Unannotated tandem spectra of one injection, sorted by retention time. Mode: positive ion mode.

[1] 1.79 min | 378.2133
97.056 (346), 99.054 (426), 100.042 (71), 101.118 (263), 109.125 (101), 113.089 (315), 115.145 (312), 123.147 (229), 125.023 (103), 127.141 (88), 131.025 (74), 139.057 (136), 141.117 (267), 142.136 (77), 157.059 (546), 159.126 (150), 169.002 (73), 171.115 (97), 173.172 (52), 181.154 (58), 183.215 (58), 202.975 (81), 248.169 (198), 257.056 (132), 264.264 (63), 301.301 (68), 315.142 (142), 318.278 (79), 332.296 (92), 333.298 (79), 342.305 (51), 343.150 (287), 350.249 (52), 360.156 (737), 361.137 (999), 369.816 (53)

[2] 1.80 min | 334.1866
95.126 (45), 97.083 (286), 99.046 (196), 101.090 (255), 109.125 (117), 111.089 (126), 113.098 (311), 115.083 (166), 131.091 (47), 139.133 (64), 141.011 (99), 143.185 (52), 149.110 (171), 155.145 (93), 157.045 (212), 167.139 (145), 169.012 (227), 171.035 (269), 179.155 (39), 183.072 (67), 199.142 (44), 204.187 (110), 215.069 (153), 241.218 (40), 257.151 (74), 259.016 (48), 267.201 (43), 270.216 (39), 271.231 (155), 274.207 (84), 289.093 (110), 298.194 (58), 299.154 (254), 306.307 (50), 316.275 (421), 317.185 (999)

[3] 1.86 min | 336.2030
97.119 (104), 99.124 (82), 101.131 (157), 109.147 (38), 115.083 (227), 123.034 (200), 137.137 (70), 141.114 (67), 143.013 (38), 151.841 (36), 153.150 (47), 155.172 (73), 163.107 (37), 164.142 (91), 165.182 (45), 169.006 (74), 180.982 (40), 184.996 (40), 205.117 (97), 222.281 (122), 245.106 (36), 248.247 (85), 259.255 (47), 273.263 (58), 275.215 (47), 276.236 (261), 277.200 (51), 278.247 (140), 290.257 (88), 291.070 (139), 295.136 (42), 301.159 (110), 308.298 (92), 317.301 (43), 318.251 (999), 319.219 (648)

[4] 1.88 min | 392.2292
97.063 (130), 99.018 (237), 101.127 (108), 109.079 (44), 111.054 (77), 113.002 (244), 115.088 (153), 123.087 (144), 125.009 (71), 127.134 (68), 137.067 (57), 139.058 (48), 141.096 (54), 149.049 (89), 153.043 (72), 155.034 (56), 157.025 (269), 169.100 (72), 171.076 (85), 187.172 (70), 211.020 (42), 215.047 (46), 219.180 (61), 261.271 (57), 262.218 (62), 270.964 (45), 272.309 (47), 280.236 (82), 329.247 (126), 331.960 (75), 341.192 (77), 347.216 (68), 356.215 (55), 357.194 (345), 374.123 (621), 375.148 (999)

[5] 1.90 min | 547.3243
169.190 (74), 179.072 (57), 245.214 (69), 263.245 (57), 281.288 (66), 289.128 (60), 303.216 (116), 314.241 (61), 321.237 (60), 329.272 (80), 357.228 (95), 359.118 (164), 361.271 (59), 389.370 (76), 405.280 (62), 415.374 (61), 416.671 (60), 417.363 (373), 427.276 (93), 433.168 (65), 449.188 (227), 457.360 (58), 459.315 (166), 470.424 (148), 473.298 (110), 484.233 (87), 487.259 (323), 489.345 (141), 501.479 (117), 502.537 (61), 503.339 (148), 511.474 (110), 512.304 (270), 528.745 (646), 529.519 (999), 530.358 (559)

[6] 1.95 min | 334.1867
95.107 (42), 99.032 (233), 109.129 (157), 111.137 (180), 113.084 (454), 115.031 (215), 121.107 (80), 125.129 (63), 127.135 (100), 131.071 (75), 137.116 (79), 141.100 (121), 153.083 (57), 157.122 (219), 167.153 (138), 169.127 (354), 171.060 (250), 175.096 (39), 183.132 (93), 185.106 (33), 187.009 (115), 204.227 (173), 215.182 (121), 227.184 (34), 253.262 (33), 257.259 (92), 258.857 (50), 267.289 (42), 270.911 (105), 274.160 (88), 286.155 (38), 289.304 (66), 298.149 (44), 299.176 (356), 316.336 (585), 317.180 (999)

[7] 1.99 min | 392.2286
95.105 (57), 97.045 (170), 99.042 (271), 101.094 (66), 109.097 (51), 111.146 (121), 113.031 (277), 115.045 (174), 123.087 (114), 125.134 (44), 127.127 (83), 131.157 (41), 139.164 (54), 140.917 (70), 149.029 (55), 153.148 (59), 157.035 (250), 169.090 (112), 171.179 (82), 187.153 (43), 227.112 (48), 229.159 (40), 262.167 (123), 280.157 (60), 311.123 (57), 315.182 (57), 329.071 (152), 332.350 (88), 341.187 (101), 346.276 (80), 347.242 (78), 356.250 (86), 357.189 (347), 373.463 (162), 374.329 (507), 375.155 (999)

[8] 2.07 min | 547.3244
123.111 (76), 153.125 (90), 229.166 (97), 245.195 (85), 255.233 (78), 289.231 (85), 303.215 (83), 328.241 (97), 343.032 (118), 359.245 (100), 374.267 (103), 375.191 (100), 387.150 (87), 417.235 (517), 427.344 (92), 447.326 (121), 449.209 (207), 459.354 (223), 470.168 (149), 471.368 (127), 485.443 (80), 486.740 (101), 487.389 (267), 489.437 (281), 501.346 (89), 502.368 (125), 503.295 (239), 511.451 (108), 512.350 (368), 517.439 (85), 519.552 (100), 528.688 (749), 529.468 (999), 530.281 (777), 538.123 (76), 538.952 (143)

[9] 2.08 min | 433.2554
97.097 (116), 99.047 (206), 109.114 (87), 111.110 (78), 113.050 (128), 115.087 (66), 123.153 (121), 125.043 (52), 127.047 (46), 137.143 (51), 139.069 (52), 141.013 (93), 155.142 (42), 157.115 (155), 167.202 (43), 169.151 (99), 171.120 (48), 181.100 (39), 215.225 (49), 227.156 (47), 229.139 (67), 304.290 (107), 343.183 (47), 346.284 (50), 357.134 (120), 359.279 (47), 371.237 (119), 374.257 (72), 381.260 (52), 383.257 (57), 389.231 (106), 398.121 (47), 399.177 (357), 415.294 (115), 416.442 (371), 417.199 (999)

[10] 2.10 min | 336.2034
97.092 (93), 99.139 (108), 101.134 (104), 109.114 (88), 111.069 (74), 137.179 (63), 139.173 (60), 141.157 (45), 145.091 (60), 157.119 (87), 163.192 (45), 177.182 (56), 179.157 (98), 204.184 (43), 218.264 (62), 222.169 (82), 231.275 (42), 244.198 (56), 248.213 (100), 258.102 (47), 262.171 (38), 264.150 (48), 271.293 (37), 276.245 (106), 277.230 (37), 278.238 (181), 285.198 (64), 291.206 (61), 292.100 (200), 294.330 (106), 300.373 (134), 301.172 (110), 308.198 (57), 317.037 (52), 318.272 (999), 319.231 (706)

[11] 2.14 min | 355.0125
227.088 (22), 238.940 (43), 247.164 (157), 265.104 (42), 267.328 (27), 281.220 (22), 293.022 (447), 295.046 (769), 309.011 (999), 311.055 (153), 336.987 (643)

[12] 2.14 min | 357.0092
113.097 (23), 240.990 (77), 247.174 (139), 294.160 (64), 295.042 (462), 296.054 (101), 297.091 (529), 309.021 (35), 310.067 (88), 311.049 (999), 311.970 (75), 313.050 (113), 337.958 (98), 339.063 (744), 340.048 (101)

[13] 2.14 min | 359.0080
243.123 (51), 247.182 (105), 296.120 (56), 297.016 (262), 298.001 (82), 299.098 (327), 312.119 (132), 313.019 (999), 314.344 (46), 315.031 (60), 339.218 (41), 340.018 (121), 341.081 (529), 342.246 (34)

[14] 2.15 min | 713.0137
247.093 (35), 294.991 (31), 298.987 (24), 309.007 (27), 313.002 (20), 355.013 (999), 356.016 (115), 357.010 (776), 358.012 (201), 359.009 (812), 713.014 (175)

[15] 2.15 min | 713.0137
294.950 (29), 297.099 (37), 307.200 (25), 309.141 (47), 311.081 (42), 312.848 (40), 354.967 (999), 355.988 (161), 356.983 (907), 358.109 (333), 358.980 (797), 360.066 (47), 497.313 (28), 579.985 (23), 582.369 (25), 583.503 (32), 605.091 (21), 623.000 (33), 625.448 (30), 653.341 (44), 655.316 (35), 666.035 (141), 667.050 (548), 668.015 (64), 668.954 (21), 677.290 (23), 694.247 (85), 695.118 (348), 696.147 (74)

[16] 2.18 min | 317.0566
257.156 (23), 259.088 (24), 270.997 (999), 281.112 (26), 289.018 (532), 299.023 (784), 300.067 (78)

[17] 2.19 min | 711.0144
355.009 (112), 356.994 (95), 665.036 (47), 675.407 (52), 676.510 (31), 692.508 (51), 693.440 (999), 694.421 (329)

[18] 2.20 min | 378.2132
85.063 (57), 97.132 (139), 99.054 (257), 101.125 (107), 111.143 (140), 113.115 (134), 115.070 (119), 123.091 (111), 127.162 (42), 137.141 (47), 139.089 (65), 141.186 (124), 157.024 (230), 159.112 (42), 171.161 (40), 229.754 (75), 231.137 (50), 236.942 (59), 248.109 (122), 265.066 (51), 274.250 (62), 280.791 (110), 290.286 (50), 315.152 (53), 318.031 (82), 318.886 (33), 327.039 (43), 332.064 (156), 333.059 (362), 343.191 (153), 346.388 (56), 354.771 (98), 355.413 (52), 360.124 (252), 361.225 (497), 369.401 (999)

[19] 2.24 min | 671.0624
355.012 (999), 671.058 (125)

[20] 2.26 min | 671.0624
237.136 (66), 253.181 (55), 295.216 (72), 309.027 (110), 311.219 (66), 355.057 (999), 367.242 (77), 369.212 (74), 397.347 (61), 409.350 (51), 411.360 (75), 413.368 (51), 427.287 (68), 467.339 (53), 481.336 (51), 483.375 (64), 525.423 (51), 541.371 (196), 573.024 (138), 577.508 (56), 583.410 (88), 595.512 (56), 597.465 (64), 607.408 (60), 610.418 (62), 611.417 (164), 612.686 (75), 613.441 (73), 625.305 (94), 626.440 (50), 627.297 (69), 635.500 (61), 636.433 (54), 652.628 (187), 653.420 (424), 654.445 (142)

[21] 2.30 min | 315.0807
97.126 (22), 99.064 (12), 111.133 (9), 123.137 (10), 139.045 (8), 167.120 (10), 171.214 (9), 181.180 (21), 182.951 (41), 187.184 (24), 191.093 (10), 199.188 (13), 205.083 (8), 209.130 (17), 227.171 (28), 235.239 (8), 241.129 (10), 251.163 (23), 252.143 (17), 254.184 (13), 255.127 (96), 257.005 (25), 265.186 (14), 269.163 (113), 270.018 (12), 271.258 (18), 273.193 (23), 279.192 (23), 280.114 (9), 282.991 (36), 287.219 (89), 297.145 (383), 298.093 (121), 300.254 (19), 315.084 (999)

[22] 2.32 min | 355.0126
123.111 (59), 153.060 (40), 165.121 (45), 167.118 (41), 181.092 (44), 183.124 (73), 193.060 (56), 195.060 (65), 197.121 (45), 207.176 (42), 209.030 (127), 211.058 (37), 223.128 (66), 225.173 (51), 237.175 (44), 249.137 (56), 251.144 (59), 253.228 (46), 255.218 (65), 267.100 (139), 279.096 (36), 281.264 (86), 291.331 (55), 293.075 (154), 294.244 (42), 295.129 (280), 297.198 (111), 309.039 (414), 310.249 (38), 311.125 (62), 319.232 (148), 323.137 (137), 327.223 (53), 336.235 (155), 337.177 (999), 338.276 (58)

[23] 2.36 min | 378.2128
85.074 (65), 95.027 (111), 97.132 (217), 99.046 (501), 101.073 (169), 109.136 (89), 111.102 (202), 113.047 (211), 115.124 (239), 123.159 (231), 131.161 (61), 139.093 (92), 141.094 (279), 142.147 (125), 155.093 (57), 157.031 (406), 159.103 (115), 169.068 (73), 183.113 (81), 203.155 (86), 206.864 (71), 217.158 (68), 231.094 (85), 232.238 (60), 248.161 (248), 280.729 (65), 287.247 (63), 290.150 (56), 315.159 (186), 318.301 (78), 327.247 (83), 333.231 (194), 343.189 (400), 360.225 (731), 361.198 (999), 369.417 (428)

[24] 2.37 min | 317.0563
109.129 (48), 153.012 (26), 163.188 (26), 171.091 (31), 175.175 (37), 177.188 (31), 187.161 (26), 193.075 (29), 201.242 (32), 205.100 (30), 217.105 (26), 227.249 (31), 239.087 (40), 240.189 (61), 241.266 (35), 243.126 (50), 247.151 (59), 253.100 (36), 255.211 (33), 256.179 (42), 257.080 (222), 259.236 (55), 271.111 (326), 272.195 (49), 273.271 (59), 275.000 (59), 281.151 (104), 282.185 (45), 285.205 (54), 287.218 (31), 288.253 (29), 289.132 (183), 298.146 (136), 299.138 (999), 300.205 (468), 301.046 (32)

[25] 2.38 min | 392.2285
95.067 (77), 97.048 (173), 99.082 (220), 101.138 (91), 109.098 (60), 111.134 (108), 113.017 (326), 115.085 (131), 123.024 (74), 125.113 (56), 127.109 (89), 139.012 (72), 149.060 (64), 157.073 (213), 167.120 (66), 169.033 (57), 171.116 (59), 262.131 (57), 315.254 (98), 320.295 (59), 325.214 (60), 329.220 (201), 332.237 (117), 336.967 (151), 339.212 (52), 341.231 (147), 346.160 (91), 347.277 (124), 356.355 (103), 357.218 (349), 360.197 (56), 373.317 (190), 374.368 (698), 375.226 (999), 384.247 (501), 392.226 (750)

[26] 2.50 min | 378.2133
95.076 (273), 97.090 (456), 99.094 (548), 101.046 (226), 109.150 (82), 111.069 (341), 113.041 (292), 115.129 (345), 123.136 (245), 125.122 (90), 131.103 (75), 137.064 (147), 139.047 (114), 141.158 (309), 142.172 (209), 155.051 (141), 157.058 (556), 171.150 (105), 191.156 (190), 195.119 (71), 248.078 (432), 278.214 (74), 290.230 (324), 311.227 (73), 315.292 (97), 317.291 (161), 318.219 (201), 320.179 (132), 327.234 (102), 332.384 (92), 333.243 (116), 343.243 (175), 346.200 (100), 359.351 (177), 360.226 (784), 361.165 (999)

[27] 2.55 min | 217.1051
56.995 (43), 63.010 (34), 95.030 (23), 99.061 (35), 103.013 (103), 106.944 (84), 109.119 (125), 115.009 (69), 121.094 (92), 125.089 (31), 129.050 (158), 131.086 (82), 135.064 (63), 137.043 (25), 143.174 (41), 155.040 (210), 157.081 (217), 158.054 (48), 159.093 (76), 161.131 (142), 171.132 (132), 173.068 (999), 175.189 (286), 176.038 (47), 181.202 (75), 183.146 (42), 185.088 (104), 189.189 (568), 199.104 (585), 202.027 (39)

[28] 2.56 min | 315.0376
109.140 (33), 113.085 (37), 137.156 (36), 151.037 (44), 155.117 (40), 165.175 (39), 167.164 (30), 169.122 (55), 181.131 (54), 182.078 (36), 187.205 (30), 189.173 (30), 201.179 (31), 205.131 (40), 209.140 (55), 211.068 (31), 213.100 (30), 219.082 (110), 225.108 (35), 227.146 (187), 233.006 (382), 237.048 (38), 241.079 (59), 251.261 (39), 253.124 (37), 255.082 (282), 257.153 (72), 269.225 (207), 270.245 (33), 271.103 (68), 273.211 (93), 279.242 (42), 283.010 (999), 287.186 (191), 297.115 (720), 298.221 (139)

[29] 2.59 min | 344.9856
104.992 (612), 180.979 (80), 262.901 (28), 262.982 (999)

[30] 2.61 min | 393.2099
122.928 (119), 193.070 (165), 205.110 (109), 207.106 (194), 209.101 (154), 219.123 (96), 221.087 (223), 223.059 (221), 228.957 (280), 233.161 (98), 235.179 (146), 239.177 (170), 251.032 (129), 263.036 (121), 265.137 (91), 275.108 (87), 277.167 (172), 279.083 (567), 291.134 (195), 293.069 (316), 295.104 (115), 305.132 (627), 311.049 (999), 319.181 (149), 321.224 (220), 331.161 (139), 333.100 (994), 335.193 (480), 337.102 (112), 347.205 (156), 349.162 (135), 357.364 (112), 361.116 (221), 375.215 (739), 376.215 (122), 384.388 (364)

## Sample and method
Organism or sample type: Homo sapiens
Instrument: LTQ Velos ETD
Clinical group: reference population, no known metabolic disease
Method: LC-MS/MS lipidomics positive mode
Material: blood plasma
Data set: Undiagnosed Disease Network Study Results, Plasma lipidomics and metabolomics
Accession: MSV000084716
